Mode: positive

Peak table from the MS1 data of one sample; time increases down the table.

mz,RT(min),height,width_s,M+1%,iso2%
954.625,17.77,1.6e1,4,-,-
590.573,17.77,6.2e1,5,58,-
564.554,17.77,6.1e1,14,58,-
672.642,17.77,3.6e1,7,-,-
649.658,17.77,3.3e1,12,-,-
313.240,17.77,3.2e1,19,-,-
509.483,17.77,2.3e1,4,-,-
647.637,17.78,2.9e1,4,-,-
598.621,17.78,2.0e1,5,-,-
147.990,17.78,1.8e1,5,-,-
550.537,17.79,5.3e1,4,54,-
706.714,17.79,2.0e1,6,-,-
527.430,17.79,1.6e1,7,-,-
673.654,17.80,2.7e1,10,-,-
665.678,17.81,3.6e1,5,-,-
443.818,17.82,6.8e1,2,-,-
117.965,17.82,6.7e1,2,-,-
284.919,17.82,4.6e1,5,-,-
462.831,17.83,6.7e1,3,-,-
467.281,17.83,6.6e1,2,-,-
139.928,17.83,4.0e1,3,-,-
196.000,17.83,3.6e1,3,-,-
389.812,17.83,3.0e1,3,-,-
199.989,17.83,2.8e1,2,-,-
124.961,17.84,2.8e1,3,-,-
117.938,17.84,2.1e1,5,-,-
165.988,17.85,7.1e1,5,-,-
283.914,17.85,2.7e1,4,-,-
108.962,17.85,2.3e1,5,-,-
171.996,17.86,4.5e1,3,-,-
114.972,17.86,3.6e1,4,-,-
108.968,17.86,2.2e1,5,-,-
325.822,17.86,2.0e1,3,-,-
475.722,17.87,1.6e1,3,-,-
254.918,17.88,7.5e1,5,-,-
239.896,17.88,5.8e1,6,-,-
313.821,17.88,5.0e1,5,-,-
214.900,17.88,2.6e1,3,-,-
426.761,17.88,1.8e1,3,-,-
212.890,17.88,1.7e1,5,-,-
213.896,17.88,6.1e1,5,-,-
133.933,17.88,4.9e1,3,-,-
174.958,17.89,4.6e1,5,-,-
201.986,17.89,3.3e1,5,-,-
148.937,17.89,2.0e1,4,-,-
145.934,17.90,3.9e1,8,-,-
293.860,17.90,3.1e1,5,-,-
273.895,17.90,1.6e1,5,-,-
130.015,17.91,2.0e1,4,-,-
421.797,17.91,1.7e1,4,-,-
169.983,17.92,6.2e1,14,-,-
139.967,17.92,3.8e1,5,-,-
139.001,17.93,1.9e1,2,-,-
149.958,17.94,5.1e1,8,-,-
151.955,17.94,1.9e1,6,-,-
434.735,17.94,1.8e1,7,-,-
313.910,17.94,1.7e1,5,-,-
156.975,17.94,5.7e1,12,-,-
144.988,17.94,3.6e1,11,-,-
110.522,17.94,3.6e1,14,-,-
155.988,17.94,3.2e1,4,-,-
494.817,17.94,3.2e1,8,-,-
146.979,17.94,2.3e1,11,-,-
127.971,17.94,1.8e1,7,-,-
171.998,17.95,7.3e1,13,-,-
260.883,17.95,3.2e1,4,-,-
271.900,17.95,2.6e1,7,-,-
170.985,17.95,1.6e1,3,-,-
127.460,17.95,1.6e1,5,-,-
147.972,17.96,6.8e1,13,-,-
299.907,17.96,4.7e1,5,-,-
163.997,17.96,2.1e1,5,-,-
180.997,17.96,1.8e1,8,-,-
256.897,17.97,2.8e1,6,-,-
117.941,17.97,2.8e1,8,-,-
453.794,17.98,5.5e1,8,-,-
112.964,17.98,5.1e1,10,-,-
183.988,17.98,3.2e1,3,-,-
406.792,17.98,1.9e1,5,-,-
304.897,17.99,4.7e1,13,-,-
159.973,17.99,7.2e1,10,-,-
115.971,18.00,3.7e1,4,-,-
263.869,18.01,4.4e1,8,-,-
512.834,18.01,2.8e1,8,-,-
114.970,18.02,7.0e1,23,-,-
480.727,18.02,3.2e1,4,-,-
145.938,18.04,3.8e1,6,-,-
275.897,18.05,4.2e1,4,-,-
263.874,18.05,4.2e1,5,-,-
149.956,18.05,2.3e1,6,-,-
158.008,18.05,1.9e1,5,-,-
230.893,18.05,1.8e1,3,-,-
270.883,18.05,1.6e1,5,-,-
259.897,18.06,4.5e1,13,-,-
131.976,18.06,1.9e1,2,-,-
112.961,18.07,4.7e1,6,-,-
176.972,18.07,1.7e1,6,-,-
288.894,18.08,2.1e1,9,-,-
509.720,18.09,2.4e1,12,-,-
300.898,18.09,1.7e1,6,-,-
159.972,18.10,7.3e1,16,-,-
142.966,18.10,6.9e1,35,-,-
100.511,18.10,1.6e1,10,-,-
406.791,18.11,2.0e1,7,-,-
149.960,18.11,1.9e1,5,-,-
262.868,18.11,1.8e1,3,-,-
408.797,18.12,7.3e1,6,-,-
509.730,18.12,2.1e1,6,-,-
410.798,18.12,1.6e1,5,-,-
139.970,18.13,7.3e1,28,-,-
110.525,18.15,1.7e1,6,-,-
140.966,18.17,2.5e1,3,-,-
408.791,18.18,5.3e1,5,-,-
263.870,18.18,3.9e1,7,-,-
115.971,18.18,3.4e1,21,-,-
318.800,18.19,3.6e1,14,-,-
480.720,18.19,2.3e1,3,-,-
112.019,18.19,2.1e1,9,-,-
248.869,18.19,1.6e1,3,-,-
149.957,18.21,1.6e1,3,-,-
304.892,18.21,2.6e1,11,-,-
143.966,18.22,4.3e1,10,-,-
453.790,18.22,2.0e1,6,-,-
143.961,18.23,3.7e1,4,-,-
126.977,18.24,1.8e1,7,-,-
259.899,18.25,2.9e1,4,-,-
263.871,18.26,3.5e1,3,-,-
244.878,18.27,1.8e1,5,-,-
145.936,18.27,3.6e1,10,-,-
408.796,18.29,4.4e1,8,-,-
100.509,18.29,1.8e1,10,-,-
112.965,18.30,2.6e1,6,-,-
263.875,18.32,2.9e1,4,-,-
241.893,18.32,1.8e1,12,-,-
142.968,18.33,5.4e1,4,-,-
512.824,18.33,1.6e1,4,-,-
186.965,18.34,5.1e1,7,-,-
140.961,18.35,1.8e1,5,-,-
259.887,18.38,1.6e1,3,-,-
182.984,18.40,5.5e1,9,-,-
263.870,18.42,2.8e1,4,-,-
149.960,18.42,1.6e1,4,-,-
141.001,18.43,2.0e1,2,-,-
117.939,18.44,3.3e1,18,-,-
145.934,18.46,3.9e1,9,-,-
111.026,18.46,2.3e1,4,-,-
258.898,18.48,5.8e1,5,-,-
408.798,18.49,2.6e1,10,-,-
112.962,18.49,2.6e1,7,-,-
111.973,18.49,2.3e1,8,-,-
263.870,18.51,2.7e1,12,-,-
186.966,18.52,4.8e1,10,-,-
146.942,18.53,1.9e1,7,-,-
143.965,18.54,4.4e1,26,-,-
235.875,18.54,1.6e1,10,-,-
114.973,18.55,1.8e1,5,-,-
258.893,18.59,4.0e1,5,-,-
146.945,18.61,2.0e1,3,-,-
408.790,18.62,1.9e1,4,-,-
130.970,18.69,4.9e1,11,-,-
107.955,18.71,2.7e1,11,-,-
143.964,18.72,4.6e1,20,-,-
100.936,18.73,2.0e1,20,-,-
258.892,18.77,3.0e1,8,-,-
146.941,18.77,2.2e1,5,-,-
186.961,18.79,4.0e1,25,-,-
128.953,18.83,5.5e1,10,-,-
107.952,18.83,2.0e1,8,-,-
154.979,18.83,1.8e1,5,-,-
145.937,18.84,5.0e1,9,-,-
130.972,18.86,3.7e1,6,-,-
246.870,18.87,2.1e1,5,-,-
128.956,18.91,4.5e1,14,-,-
135.950,18.92,4.2e1,22,17,-
107.955,18.95,2.0e1,3,-,-
117.939,18.99,4.5e1,33,-,-
142.964,19.00,2.0e1,7,-,-
114.972,19.03,1.8e1,6,-,-
146.943,19.03,3.2e1,17,9,-
128.953,19.04,4.3e1,4,-,-
130.972,19.06,4.5e1,7,9,-
117.938,19.09,4.7e1,11,-,-
263.871,19.11,1.9e1,11,-,-
128.953,19.13,4.1e1,5,-,-
107.955,19.13,2.4e1,15,-,-
135.948,19.14,3.6e1,5,-,-
139.971,19.16,1.8e1,6,-,-
142.961,19.20,1.6e1,4,-,-
100.934,19.25,1.6e1,4,-,-
263.876,19.26,1.7e1,5,-,-
145.937,19.29,4.7e1,15,-,-
107.953,19.30,2.1e1,6,-,-
143.967,19.31,3.0e1,3,-,-
139.967,19.31,1.8e1,7,-,-
135.950,19.32,4.3e1,25,-,-
186.964,19.35,3.3e1,8,-,-
135.951,19.43,4.0e1,3,-,-
